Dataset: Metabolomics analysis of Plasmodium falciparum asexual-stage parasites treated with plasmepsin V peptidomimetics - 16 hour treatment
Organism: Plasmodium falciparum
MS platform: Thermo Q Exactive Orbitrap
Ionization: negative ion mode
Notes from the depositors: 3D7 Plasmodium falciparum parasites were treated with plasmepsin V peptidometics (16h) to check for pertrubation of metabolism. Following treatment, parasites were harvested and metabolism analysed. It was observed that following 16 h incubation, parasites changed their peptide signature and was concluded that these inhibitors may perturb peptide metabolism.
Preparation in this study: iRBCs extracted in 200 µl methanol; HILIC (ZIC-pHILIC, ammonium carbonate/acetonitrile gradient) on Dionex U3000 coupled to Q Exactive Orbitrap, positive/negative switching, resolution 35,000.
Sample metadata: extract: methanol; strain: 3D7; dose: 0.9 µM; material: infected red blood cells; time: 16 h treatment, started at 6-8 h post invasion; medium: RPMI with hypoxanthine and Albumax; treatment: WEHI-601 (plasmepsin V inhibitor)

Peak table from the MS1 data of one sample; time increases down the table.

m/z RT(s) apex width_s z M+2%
315.960 593 1.2e5 7 - -
388.938 593 9.5e4 9 - -
494.903 593 8.4e4 5 - -
332.424 593 7.4e4 7 - -
457.884 593 6.7e4 11 - -
527.888 593 5.2e4 10 - -
175.024 593 4.8e4 10 - -
514.898 593 4.8e4 13 - -
430.942 593 4.5e4 12 - -
580.871 594 1.2e5 11 - -
395.112 594 1.2e5 11 - -
134.023 594 9.9e4 11 - -
293.052 594 9.8e4 8 - -
525.936 594 8.6e4 12 - -
315.034 594 8.1e4 6 - -
346.960 594 8.1e4 12 - -
337.016 594 6.5e4 8 - -
722.797 594 5.8e4 11 - -
452.924 594 5.5e4 8 - -
158.010 594 4.9e4 9 - -
419.972 595 1.2e5 14 - -
136.028 595 1.2e5 12 - -
417.094 595 1.0e5 9 - -
492.950 595 1.0e5 11 - -
335.956 595 8.9e4 10 - -
373.914 595 5.9e4 11 - -
545.039 595 4.5e4 9 - -
879.791 595 4.3e4 12 - -
439.076 596 8.9e4 12 - -
439.969 596 5.8e4 8 - -
112.986 596 5.1e4 8 - -
273.925 596 4.8e4 5 - -
219.078 597 8.0e4 16 - -
461.963 597 6.5e4 8 - -
405.403 597 6.2e4 13 - -
704.883 597 5.0e4 12 - -
204.913 597 4.7e4 18 - -
473.455 597 4.3e4 8 - -
239.140 598 8.1e4 8 - -
188.911 598 6.1e4 7 - -
103.999 598 5.1e4 8 - -
122.952 598 4.8e4 7 - -
381.204 598 4.7e4 8 - -
254.067 599 9.5e4 14 - -
122.981 599 4.7e4 3 - -
516.332 600 4.4e4 11 - -
634.180 601 8.3e4 73 - -
222.915 601 5.2e4 10 - -
762.485 601 5.0e4 8 - -
806.813 601 7.6e4 18 - -
489.419 602 9.1e4 7 - -
535.311 602 5.6e4 7 - -
932.777 602 4.3e4 16 - -
753.830 603 1.1e5 10 - -
466.935 603 6.4e4 14 - -
188.957 603 6.3e4 19 - -
100.994 603 6.2e4 11 - -
879.795 603 6.1e4 7 - -
983.675 603 5.2e4 6 - -
674.799 603 5.2e4 15 - -
647.864 603 5.0e4 12 - -
237.066 604 1.7e5 17 - -
237.046 604 1.7e5 14 - -
773.830 604 7.1e4 12 - -
742.837 604 6.2e4 19 - -
661.953 604 5.6e4 9 - -
122.959 604 5.0e4 9 - -
237.071 605 1.0e5 8 - -
402.873 605 5.6e4 12 - -
678.866 606 9.1e4 8 - -
894.860 606 6.3e4 10 - -
656.884 606 4.5e4 18 - -
1116.643 606 4.4e4 5 - -
237.059 607 9.1e4 5 - -
247.093 607 7.6e4 16 - -
859.795 607 5.4e4 12 - -
826.732 607 5.0e4 10 - -
456.433 608 8.1e4 9 - -
119.050 608 6.6e4 7 - -
295.974 609 1.3e5 13 - -
519.918 609 7.5e4 7 - -
720.843 609 5.2e4 6 - -
297.153 609 5.0e4 8 - -
1190.767 609 4.6e4 7 - -
361.946 610 8.8e4 15 - -
526.831 610 8.1e4 6 - -
864.722 610 5.7e4 10 - -
401.939 610 5.0e4 10 - -
233.155 610 4.7e4 4 - -
841.880 610 4.5e4 19 - -
255.982 611 1.9e5 16 - -
435.935 611 1.7e5 29 2 -
700.848 611 1.0e5 18 - -
477.926 611 8.8e4 13 - -
467.910 611 4.5e4 12 - -
212.018 612 1.4e5 16 - -
105.936 612 7.6e4 8 - -
348.888 612 7.5e4 10 - -
168.028 612 5.0e4 10 - -
381.407 613 8.0e4 12 - -
